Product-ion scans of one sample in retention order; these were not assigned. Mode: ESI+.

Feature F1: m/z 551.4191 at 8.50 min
548.927 [999] 539.912 [643] 548.426 [603] 540.416 [599] 173.156 [574] 272.195 [381] 549.429 [378] 542.893 [301] 540.914 [294] 295.223 [280] 543.390 [276] 542.391 [225] 115.112 [203] 243.182 [171] 277.219 [163] 233.176 [160] 405.318 [134] 371.245 [127]

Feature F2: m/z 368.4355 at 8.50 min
366.140 [999] 326.341 [216] 366.350 [124] 129.055 [118] 189.011 [108] 189.125 [103] 236.925 [103] 305.183 [103]

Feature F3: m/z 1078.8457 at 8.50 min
115.116 [999] 117.086 [928] 883.611 [856] 211.115 [821] 231.191 [785] 457.237 [785] 663.459 [785] 416.319 [749] 417.813 [749] 1075.690 [749] 221.075 [713] 639.743 [678] 906.613 [678] 173.153 [606]

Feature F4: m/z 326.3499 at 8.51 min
285.279 [999] 324.262 [511] 238.879 [465] 263.036 [465] 271.316 [441]

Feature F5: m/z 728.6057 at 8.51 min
711.558 [999] 337.107 [870] 712.564 [741] 341.341 [553] 177.111 [447] 385.372 [365] 135.108 [317] 673.813 [317] 303.185 [306] 339.108 [282] 221.145 [270] 277.217 [270] 371.225 [270] 459.271 [270] 397.243 [259] 446.695 [259] 668.531 [259] 125.095 [247]

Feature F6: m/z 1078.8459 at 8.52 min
173.155 [999] 309.278 [649] 115.109 [516] 276.879 [416] 426.264 [416] 231.198 [400] 321.126 [400] 858.665 [400] 189.120 [383] 1075.696 [383] 117.097 [366] 182.897 [366] 211.152 [366] 143.103 [350] 517.372 [350] 292.191 [333] 743.487 [316] 1076.469 [300]

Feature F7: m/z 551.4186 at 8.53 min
548.425 [999] 548.927 [840] 540.921 [765] 542.389 [760] 549.429 [744] 539.911 [723] 173.154 [473] 542.892 [462] 115.112 [452] 270.220 [446] 540.412 [383] 541.430 [271] 549.916 [244] 233.173 [239] 117.092 [234] 296.229 [229] 243.184 [218] 543.903 [207]

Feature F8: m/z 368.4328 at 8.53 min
366.137 [999] 244.105 [79] 143.082 [73] 245.952 [73] 184.884 [70] 256.320 [67] 366.239 [67] 245.101 [63] 127.075 [60] 128.081 [60] 189.114 [60] 365.137 [51]

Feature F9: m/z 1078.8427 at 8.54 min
173.148 [999] 365.135 [765] 1076.769 [638] 428.352 [595] 245.142 [574] 249.212 [574] 1062.784 [553] 357.048 [510] 382.317 [510] 115.107 [468] 117.090 [446] 232.199 [446] 396.904 [425] 578.292 [425] 645.716 [425] 702.676 [425] 97.101 [404] 134.999 [404]

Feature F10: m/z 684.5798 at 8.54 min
667.535 [999] 668.540 [561] 177.109 [326] 133.086 [241] 415.256 [230] 175.095 [219] 341.328 [196] 423.371 [191] 623.505 [180] 669.535 [180] 141.164 [157] 313.290 [152] 363.255 [152] 313.265 [146] 89.062 [140] 97.103 [140] 173.117 [140] 185.891 [140]

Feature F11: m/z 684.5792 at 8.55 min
667.532 [999] 668.536 [593] 221.140 [328] 177.111 [308] 669.530 [289] 367.140 [255] 415.262 [235] 366.134 [206] 133.083 [201] 681.483 [186] 338.110 [181] 117.089 [162] 175.095 [157] 214.150 [137] 385.371 [137] 188.104 [127] 293.177 [127] 341.205 [122]

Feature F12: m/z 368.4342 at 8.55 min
366.138 [999] 129.983 [95] 288.063 [95] 113.100 [91] 133.098 [83] 181.156 [83] 184.892 [83] 147.060 [79] 226.880 [79] 231.043 [79] 244.097 [76] 366.232 [76] 317.198 [72] 365.129 [57]

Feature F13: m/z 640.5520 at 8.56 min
623.508 [999] 624.507 [454] 371.229 [292] 221.137 [289] 177.110 [213] 341.341 [213] 133.086 [204] 385.363 [155] 297.315 [134] 117.091 [128] 625.516 [125] 343.342 [110] 365.132 [107] 606.532 [104] 638.546 [100] 107.053 [94] 623.111 [85] 186.121 [82]

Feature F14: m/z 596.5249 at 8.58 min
579.482 [999] 580.484 [490] 327.200 [274] 177.112 [150] 341.343 [134] 133.085 [129] 221.140 [100] 581.492 [89] 117.090 [72] 297.311 [72] 491.423 [70] 141.117 [64] 385.371 [64] 593.445 [64] 582.493 [55] 397.359 [53] 406.371 [53] 252.923 [51]

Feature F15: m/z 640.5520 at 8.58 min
623.506 [999] 624.506 [826] 133.085 [365] 365.142 [317] 233.179 [298] 341.338 [298] 285.292 [269] 270.204 [259] 626.500 [259] 189.164 [250] 203.166 [250] 475.341 [250] 460.358 [240] 276.162 [231] 295.203 [231] 328.263 [231] 599.244 [231] 609.482 [231]

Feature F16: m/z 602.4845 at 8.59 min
123.122 [999] 411.366 [962] 199.018 [888] 224.177 [888] 247.166 [888] 600.445 [888] 132.079 [814] 292.164 [814] 425.342 [814] 169.058 [777] 265.178 [777] 291.230 [777] 365.131 [777] 159.119 [740] 188.148 [740] 257.146 [740] 161.096 [703] 255.227 [703]

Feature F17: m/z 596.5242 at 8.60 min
579.483 [999] 580.488 [403] 133.087 [276] 327.201 [271] 221.140 [184] 581.490 [128] 177.110 [112] 385.368 [105] 141.112 [72] 342.344 [69] 582.481 [67] 265.163 [66] 309.189 [64] 411.364 [63] 341.340 [61] 491.433 [54] 205.146 [53] 253.288 [53]

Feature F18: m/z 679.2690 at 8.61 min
365.135 [999] 337.105 [327] 366.140 [213] 227.203 [164] 677.461 [101] 265.256 [96] 676.514 [91] 677.494 [86] 338.106 [78] 545.401 [78] 144.116 [70] 147.047 [67] 185.133 [67] 235.205 [62] 299.733 [62] 337.151 [62] 116.080 [60] 333.173 [60]

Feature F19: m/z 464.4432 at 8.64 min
447.404 [999] 195.122 [322] 448.408 [185] 133.086 [100] 341.339 [83] 449.407 [73] 419.390 [66] 117.091 [58] 428.401 [58] 196.126 [56] 198.233 [54] 286.103 [54] 292.273 [52] 155.144 [48] 157.104 [48] 177.110 [48] 297.310 [48] 121.026 [46]

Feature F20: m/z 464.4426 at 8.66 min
447.404 [999] 448.408 [284] 195.123 [276] 133.087 [106] 449.412 [92] 253.285 [63] 341.344 [63] 177.112 [58] 297.308 [47] 155.177 [40] 313.311 [39] 117.093 [38] 197.222 [38] 342.345 [37] 127.146 [35] 113.135 [31] 151.100 [30] 227.200 [29]

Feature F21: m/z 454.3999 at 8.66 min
436.379 [999] 437.381 [572] 112.087 [124] 438.382 [120] 153.102 [112] 435.862 [108] 135.087 [104] 413.274 [104] 96.083 [100] 107.086 [100] 226.144 [100] 264.277 [100] 123.104 [95] 146.097 [95] 178.124 [91] 217.052 [91] 430.825 [91] 140.104 [87]

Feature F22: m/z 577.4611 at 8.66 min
568.935 [999] 569.435 [993] 173.153 [455] 117.092 [429] 569.940 [384] 159.139 [308] 227.206 [301] 571.414 [282] 337.109 [276] 328.260 [256] 293.188 [243] 356.782 [243] 233.174 [237] 388.289 [224] 571.910 [224] 118.091 [179] 572.403 [173] 299.260 [167]

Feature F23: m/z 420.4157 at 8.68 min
403.379 [999] 151.097 [741] 404.381 [454] 133.085 [190] 155.180 [144] 113.133 [108] 338.099 [94] 342.345 [94] 152.102 [82] 253.285 [82] 149.026 [79] 193.130 [70] 399.364 [70] 105.071 [67] 121.103 [64] 167.109 [62] 237.164 [62] 297.311 [62]

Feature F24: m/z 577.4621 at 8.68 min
569.434 [999] 568.935 [880] 173.155 [438] 569.936 [401] 115.112 [278] 337.104 [258] 571.903 [246] 231.196 [217] 571.409 [217] 117.091 [213] 233.172 [213] 298.739 [188] 241.194 [184] 570.444 [184] 414.814 [168] 347.277 [151] 291.220 [147] 560.515 [143]

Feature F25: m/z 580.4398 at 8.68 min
577.948 [999] 577.446 [875] 578.447 [415] 569.434 [382] 568.934 [379] 571.413 [371] 569.939 [338] 214.153 [252] 231.194 [230] 571.912 [185] 115.111 [172] 173.152 [147] 570.446 [133] 251.178 [127] 299.243 [127] 233.174 [125] 269.718 [122] 561.515 [116]

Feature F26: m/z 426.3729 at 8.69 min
239.234 [999] 269.182 [930] 260.928 [896] 105.069 [861] 239.152 [861] 407.339 [861] 166.085 [827] 135.117 [792] 220.139 [758] 187.146 [724] 339.108 [724] 358.907 [724] 285.094 [689] 408.372 [689] 115.039 [655] 133.098 [655] 183.118 [655] 204.037 [655]

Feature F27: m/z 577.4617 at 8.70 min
568.932 [999] 569.438 [499] 571.412 [421] 115.113 [283] 173.151 [254] 569.936 [193] 233.174 [144] 269.719 [128] 571.914 [128] 175.136 [119] 231.196 [113] 117.091 [97] 365.137 [90] 241.204 [86] 371.239 [83] 320.187 [81] 298.740 [79] 572.417 [79]

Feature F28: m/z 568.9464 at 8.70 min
173.153 [999] 231.197 [500] 233.175 [449] 115.112 [413] 269.716 [362] 567.442 [347] 270.219 [304] 122.846 [232] 299.241 [217] 272.188 [203] 445.324 [203] 272.706 [195] 401.301 [195] 463.362 [195] 501.332 [195] 328.761 [188] 347.275 [188] 386.801 [188]

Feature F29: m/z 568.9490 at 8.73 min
173.153 [999] 115.111 [363] 552.495 [339] 272.196 [321] 243.175 [311] 269.717 [311] 327.762 [232] 185.137 [228] 214.156 [228] 566.507 [223] 289.250 [219] 241.200 [209] 298.740 [209] 231.193 [200] 233.174 [200] 349.255 [200] 566.433 [191] 295.176 [186]

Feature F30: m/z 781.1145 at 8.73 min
365.136 [999] 779.583 [363] 173.152 [322] 772.087 [287] 366.138 [281] 115.113 [260] 175.133 [246] 779.499 [226] 233.175 [212] 716.553 [205] 777.892 [198] 142.116 [185] 174.156 [185] 337.110 [185] 415.816 [178] 724.992 [164] 773.586 [164] 117.093 [157]

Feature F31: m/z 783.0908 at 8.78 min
365.136 [999] 780.591 [713] 781.092 [648] 366.141 [266] 173.153 [142] 117.090 [119] 337.104 [87] 115.109 [65] 368.139 [60] 771.443 [60] 775.069 [60] 231.193 [57] 175.132 [52] 775.689 [50] 157.104 [48] 686.408 [48] 311.232 [47] 355.274 [47]

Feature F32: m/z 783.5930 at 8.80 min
365.134 [999] 781.097 [621] 780.592 [614] 781.593 [352] 366.139 [298] 782.081 [175] 115.110 [120] 173.153 [108] 338.105 [84] 115.075 [74] 337.102 [72] 117.090 [69] 231.198 [69] 298.753 [53] 174.158 [50] 272.195 [50] 233.176 [48] 284.289 [48]

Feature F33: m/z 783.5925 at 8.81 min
781.095 [999] 780.593 [861] 365.136 [786] 781.595 [420] 366.140 [270] 117.092 [155] 337.105 [99] 173.155 [92] 115.112 [75] 313.201 [67] 772.586 [56] 233.176 [53] 145.120 [47] 231.194 [47] 593.519 [47] 697.904 [40] 659.489 [39] 318.283 [37]

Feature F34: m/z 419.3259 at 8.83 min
149.023 [999] 293.174 [197] 121.027 [192] 171.136 [168] 167.036 [160] 275.160 [160] 127.150 [156] 416.417 [139] 195.121 [131] 337.100 [111] 138.981 [102] 158.968 [102] 114.966 [98] 150.028 [94] 257.232 [94] 318.946 [94] 369.149 [86] 244.277 [82]

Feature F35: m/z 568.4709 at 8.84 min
295.189 [999] 277.180 [512] 296.195 [374] 195.099 [178] 213.114 [153] 151.110 [135] 195.136 [123] 365.137 [104] 167.105 [101] 209.123 [89] 151.072 [83] 234.164 [83] 259.167 [80] 496.393 [80] 123.082 [77] 241.161 [77] 555.493 [77] 125.111 [70]

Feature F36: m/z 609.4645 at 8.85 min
606.970 [999] 606.468 [803] 423.363 [578] 598.450 [287] 598.961 [272] 607.465 [244] 115.111 [225] 607.956 [201] 600.429 [191] 327.777 [172] 347.270 [172] 597.955 [167] 337.101 [158] 577.487 [148] 600.937 [143] 233.179 [139] 184.968 [134] 243.172 [134]

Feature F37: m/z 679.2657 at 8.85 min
365.135 [999] 663.450 [849] 337.104 [643] 383.137 [336] 439.201 [293] 327.079 [273] 366.142 [273] 338.107 [230] 664.453 [163] 251.044 [140] 261.110 [120] 495.267 [117] 496.281 [117] 662.606 [107] 384.138 [100] 367.145 [97] 440.197 [97] 105.073 [90]

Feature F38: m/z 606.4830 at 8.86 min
597.953 [999] 598.457 [847] 173.154 [814] 423.357 [635] 598.951 [559] 365.139 [412] 115.109 [402] 600.432 [402] 600.940 [331] 117.093 [293] 298.739 [293] 601.430 [293] 272.197 [239] 231.201 [206] 174.155 [190] 175.131 [184] 485.344 [184] 603.468 [163]

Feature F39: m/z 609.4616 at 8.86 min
423.362 [999] 606.467 [780] 606.971 [533] 607.475 [459] 598.459 [296] 424.365 [293] 115.113 [222] 597.955 [199] 173.152 [166] 117.090 [135] 598.954 [130] 406.349 [122] 109.101 [120] 231.201 [110] 600.421 [107] 601.437 [107] 299.759 [102] 369.264 [102]

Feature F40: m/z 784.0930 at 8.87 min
365.136 [999] 781.093 [704] 781.598 [686] 780.588 [465] 366.136 [443] 173.153 [139] 782.591 [138] 782.099 [134] 231.191 [78] 115.112 [70] 781.354 [66] 367.141 [60] 337.105 [56] 772.075 [56] 174.162 [52] 233.174 [51] 348.274 [50] 387.264 [50]

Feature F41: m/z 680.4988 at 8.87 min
365.135 [999] 663.453 [636] 337.105 [584] 439.200 [434] 664.455 [411] 383.139 [311] 327.075 [204] 251.045 [135] 496.268 [127] 440.207 [123] 366.139 [121] 495.266 [121] 607.394 [86] 261.114 [81] 665.463 [77] 267.157 [71] 384.144 [69] 608.395 [69]

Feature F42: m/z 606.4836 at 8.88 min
597.956 [999] 598.456 [686] 600.434 [524] 173.154 [480] 269.717 [329] 598.961 [326] 117.091 [280] 231.195 [267] 233.175 [264] 115.110 [246] 600.932 [239] 291.219 [208] 301.215 [172] 427.296 [141] 173.118 [139] 330.240 [136] 429.287 [131] 175.136 [126]

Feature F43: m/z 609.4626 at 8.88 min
606.468 [999] 606.969 [966] 607.471 [760] 598.453 [407] 173.154 [390] 423.363 [305] 607.417 [216] 231.196 [214] 597.952 [207] 115.110 [165] 600.931 [165] 598.959 [163] 117.090 [154] 600.434 [149] 175.132 [121] 599.460 [107] 289.241 [104] 233.172 [93]

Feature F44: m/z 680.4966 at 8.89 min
365.135 [999] 663.450 [820] 383.140 [469] 664.456 [439] 439.203 [373] 337.106 [299] 327.077 [248] 338.108 [209] 440.204 [196] 366.138 [166] 607.390 [166] 495.267 [157] 665.453 [136] 496.264 [133] 384.149 [116] 328.080 [92] 251.050 [84] 261.109 [78]

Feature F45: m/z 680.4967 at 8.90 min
663.453 [999] 365.136 [669] 664.456 [490] 383.141 [445] 439.201 [391] 337.104 [298] 327.078 [202] 607.388 [145] 366.140 [133] 440.211 [120] 495.264 [119] 665.458 [83] 384.144 [76] 608.393 [76] 328.083 [75] 338.108 [75] 367.138 [65] 307.115 [56]

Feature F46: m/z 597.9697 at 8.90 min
173.155 [999] 327.762 [817] 272.197 [737] 269.715 [696] 301.226 [646] 117.090 [595] 317.173 [545] 298.746 [515] 299.237 [474] 385.805 [444] 231.196 [434] 175.134 [424] 195.104 [414] 233.174 [414] 277.177 [404] 405.315 [384] 243.179 [373] 560.506 [373]

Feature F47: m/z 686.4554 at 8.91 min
157.124 [999] 267.158 [774] 344.906 [674] 267.232 [649] 295.268 [599] 531.483 [599] 227.135 [574] 238.891 [574] 313.322 [574] 437.328 [574] 601.485 [574] 634.539 [574] 162.906 [549] 381.203 [549] 389.281 [549] 291.227 [524] 448.357 [524] 471.326 [524]

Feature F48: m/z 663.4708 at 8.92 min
327.079 [999] 383.139 [907] 607.393 [759] 439.202 [588] 661.456 [429] 495.267 [362] 251.047 [343] 608.386 [343] 384.144 [319] 328.087 [294] 440.207 [257] 551.325 [251] 268.162 [233] 552.336 [221] 365.134 [202] 373.244 [165] 151.119 [159] 185.133 [159]

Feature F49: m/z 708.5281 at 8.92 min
365.136 [999] 366.139 [557] 663.450 [405] 495.264 [270] 327.079 [184] 383.140 [175] 665.456 [126] 439.198 [103] 291.223 [98] 251.047 [92] 367.140 [92] 243.095 [86] 384.139 [83] 285.857 [77] 236.161 [72] 273.160 [72] 705.484 [72] 105.033 [69]

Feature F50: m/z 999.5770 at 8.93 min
337.104 [999] 685.432 [295] 338.107 [201] 339.120 [61] 686.444 [61] 256.241 [59] 284.025 [52] 349.864 [50] 508.758 [50] 173.157 [48] 219.098 [48] 355.079 [48] 380.853 [48] 423.825 [48] 341.823 [46] 792.659 [46] 919.621 [42] 241.069 [40]

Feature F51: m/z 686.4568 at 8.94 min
389.297 [999] 337.094 [929] 684.543 [860] 665.459 [767] 206.141 [651] 349.779 [651] 684.484 [651] 345.231 [604] 683.492 [604] 233.174 [581] 235.138 [581] 320.258 [581] 395.358 [581] 147.062 [558] 440.191 [558] 680.476 [558] 290.725 [534] 334.866 [534]

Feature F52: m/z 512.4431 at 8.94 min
211.132 [999] 193.122 [223] 212.137 [146] 99.048 [122] 133.099 [108] 147.113 [96] 311.169 [96] 175.110 [89] 129.071 [67] 465.378 [67] 199.142 [65] 139.152 [60] 159.119 [60] 119.085 [55] 175.156 [55] 101.058 [53] 143.082 [53] 195.141 [53]

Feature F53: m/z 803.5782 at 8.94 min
141.114 [999] 112.087 [268] 495.273 [162] 733.506 [154] 320.243 [134] 365.136 [110] 142.114 [102] 109.112 [97] 243.942 [97] 403.778 [97] 800.903 [97] 139.096 [93] 269.717 [93] 685.433 [93] 137.133 [89] 204.150 [89] 611.419 [89] 771.028 [89]

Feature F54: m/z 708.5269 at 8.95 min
365.134 [999] 366.140 [465] 663.452 [245] 439.198 [224] 327.081 [221] 664.451 [221] 133.098 [149] 440.208 [146] 383.138 [137] 367.142 [122] 705.503 [83] 384.156 [78] 200.209 [72] 441.211 [72] 243.177 [69] 306.319 [69] 495.574 [69] 693.588 [69]

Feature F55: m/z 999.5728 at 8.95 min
337.105 [999] 685.437 [203] 338.109 [169] 686.442 [65] 339.106 [40] 912.645 [40] 332.089 [38] 434.812 [38] 445.121 [38] 847.545 [38] 139.039 [37] 663.494 [37] 235.083 [35] 356.068 [35] 839.633 [35] 996.600 [35] 663.766 [33] 950.737 [33]

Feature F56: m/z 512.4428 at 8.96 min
211.132 [999] 193.124 [345] 175.111 [122] 212.136 [120] 195.141 [99] 133.099 [97] 99.043 [92] 510.401 [92] 311.158 [88] 151.112 [83] 365.126 [81] 111.081 [54] 177.093 [54] 234.164 [54] 117.093 [52] 128.066 [52] 159.119 [52] 295.695 [52]

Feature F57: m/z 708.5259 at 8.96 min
365.137 [999] 664.455 [420] 439.203 [321] 663.455 [317] 366.143 [262] 383.140 [243] 495.259 [192] 367.144 [184] 384.148 [151] 694.557 [151] 496.275 [122] 337.239 [114] 356.774 [100] 147.120 [96] 251.049 [96] 665.445 [96] 706.487 [96] 313.023 [92]

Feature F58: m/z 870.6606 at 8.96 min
868.158 [999] 867.654 [552] 868.656 [368] 173.150 [263] 231.198 [213] 174.157 [150] 485.361 [138] 185.139 [125] 733.034 [121] 311.221 [117] 298.743 [113] 290.254 [109] 794.446 [109] 869.151 [105] 116.118 [100] 414.066 [96] 786.541 [96] 337.095 [92]

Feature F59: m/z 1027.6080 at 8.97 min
365.136 [999] 366.139 [295] 686.439 [120] 685.438 [94] 687.440 [70] 367.140 [61] 495.260 [57] 997.768 [47] 1025.780 [47] 265.133 [45] 363.174 [45] 559.434 [42] 193.122 [38] 259.908 [36] 552.339 [36] 186.991 [35] 317.102 [35] 360.185 [35]

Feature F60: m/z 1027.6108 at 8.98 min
365.136 [999] 366.138 [244] 685.432 [115] 574.865 [66] 333.210 [55] 367.140 [53] 664.463 [53] 686.439 [53] 1025.741 [53] 343.154 [49] 259.110 [47] 495.261 [45] 243.098 [43] 368.420 [43] 659.409 [41] 435.256 [39] 677.462 [39] 856.558 [39]

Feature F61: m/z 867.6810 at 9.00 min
175.133 [999] 231.199 [999] 115.112 [966] 173.154 [949] 785.549 [849] 864.664 [649] 117.094 [633] 233.176 [583] 255.236 [566] 865.588 [483] 415.318 [466] 116.120 [449] 185.130 [433] 99.084 [416] 429.278 [399] 700.377 [399] 121.105 [383] 598.480 [383]

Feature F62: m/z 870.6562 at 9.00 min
868.158 [999] 867.655 [995] 868.664 [513] 173.153 [349] 255.228 [204] 115.111 [200] 231.194 [196] 867.583 [180] 867.771 [165] 175.131 [118] 868.020 [102] 121.103 [98] 347.284 [98] 357.229 [98] 677.482 [98] 185.141 [94] 289.198 [94] 613.072 [90]

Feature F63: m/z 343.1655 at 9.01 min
163.076 [999] 105.033 [215] 107.966 [106] 327.202 [95] 164.078 [88] 209.155 [61] 281.924 [57] 319.202 [57] 175.143 [52] 106.037 [50] 276.109 [50] 305.176 [50] 322.246 [50] 219.181 [48] 293.208 [45] 277.886 [43] 341.264 [34]

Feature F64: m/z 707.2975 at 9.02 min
365.137 [999] 366.139 [218] 663.453 [208] 439.207 [169] 367.140 [138] 664.461 [138] 383.140 [130] 440.197 [122] 703.501 [106] 495.268 [96] 299.234 [83] 323.289 [70] 203.141 [67] 704.158 [67] 233.172 [65] 496.276 [65] 175.131 [60] 280.194 [60]

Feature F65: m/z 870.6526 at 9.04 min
868.155 [999] 867.650 [763] 868.663 [500] 173.152 [260] 255.231 [233] 115.114 [162] 387.266 [135] 117.092 [132] 311.210 [125] 429.276 [118] 336.761 [91] 371.241 [88] 233.179 [84] 385.801 [84] 583.554 [84] 257.248 [81] 365.139 [81] 185.138 [78]

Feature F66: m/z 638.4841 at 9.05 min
635.483 [999] 635.991 [827] 636.497 [245] 627.473 [207] 231.201 [203] 356.780 [161] 626.972 [161] 269.715 [154] 629.455 [154] 115.109 [123] 338.106 [119] 520.652 [112] 116.095 [109] 203.143 [109] 627.988 [109] 117.088 [102] 173.151 [98] 327.755 [98]

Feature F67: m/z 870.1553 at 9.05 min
868.158 [999] 867.650 [995] 173.152 [483] 289.235 [246] 255.230 [227] 231.195 [217] 117.090 [203] 115.112 [174] 145.101 [169] 233.172 [150] 145.123 [135] 853.575 [135] 330.236 [121] 291.213 [116] 174.142 [111] 357.202 [111] 367.161 [111] 381.295 [111]

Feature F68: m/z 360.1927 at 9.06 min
163.075 [999] 105.033 [405] 164.078 [151] 106.038 [46] 240.143 [46] 162.916 [36] 119.083 [34] 90.914 [33] 358.380 [33] 149.063 [30] 295.186 [30] 107.962 [28] 165.083 [25]

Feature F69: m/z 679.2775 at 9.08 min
365.135 [999] 337.106 [319] 663.453 [301] 366.139 [166] 383.138 [136] 338.112 [115] 664.455 [85] 327.076 [80] 439.205 [71] 226.955 [56] 676.362 [55] 495.269 [51] 105.037 [40] 607.383 [38] 564.416 [37] 135.002 [36] 175.111 [36] 463.358 [36]

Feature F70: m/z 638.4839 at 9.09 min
635.488 [999] 635.989 [911] 636.492 [438] 626.977 [206] 173.154 [188] 627.474 [171] 115.111 [122] 627.976 [122] 629.957 [91] 298.739 [84] 233.173 [83] 231.194 [81] 628.973 [69] 117.090 [62] 269.721 [56] 243.175 [54] 272.197 [50] 347.280 [42]

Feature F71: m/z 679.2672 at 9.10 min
365.136 [999] 337.105 [572] 366.137 [189] 663.453 [181] 338.103 [161] 367.146 [150] 664.476 [142] 383.146 [140] 283.257 [123] 676.369 [118] 439.199 [107] 495.263 [93] 675.372 [90] 674.810 [85] 591.366 [82] 185.136 [79] 365.035 [74] 251.168 [71]

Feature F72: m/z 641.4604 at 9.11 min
638.468 [999] 637.966 [860] 638.971 [322] 639.472 [233] 173.152 [92] 115.111 [89] 629.958 [84] 630.456 [67] 117.092 [51] 231.199 [50] 639.934 [45] 637.907 [44] 629.452 [43] 622.412 [31] 337.110 [30] 487.324 [30] 174.159 [29] 638.151 [29]

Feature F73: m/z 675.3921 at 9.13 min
365.136 [999] 337.106 [734] 673.489 [155] 363.267 [107] 672.486 [103] 672.496 [103] 297.281 [93] 328.757 [93] 339.324 [90] 668.945 [90] 272.195 [86] 325.316 [86] 309.134 [83] 107.967 [76] 227.203 [76] 233.917 [76] 308.296 [76] 333.951 [76]

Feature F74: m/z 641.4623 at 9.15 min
638.469 [999] 637.968 [762] 638.973 [478] 639.468 [260] 629.455 [88] 173.155 [72] 629.955 [67] 117.093 [54] 272.193 [44] 301.214 [42] 630.452 [42] 243.180 [37] 336.769 [37] 115.112 [36] 639.791 [34] 365.135 [32] 371.237 [30] 601.433 [26]

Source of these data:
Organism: Homo sapiens
MS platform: maXis
Study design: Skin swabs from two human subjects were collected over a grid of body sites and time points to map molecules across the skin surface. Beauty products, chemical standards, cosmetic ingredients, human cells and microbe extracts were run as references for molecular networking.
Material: skin swab
Title: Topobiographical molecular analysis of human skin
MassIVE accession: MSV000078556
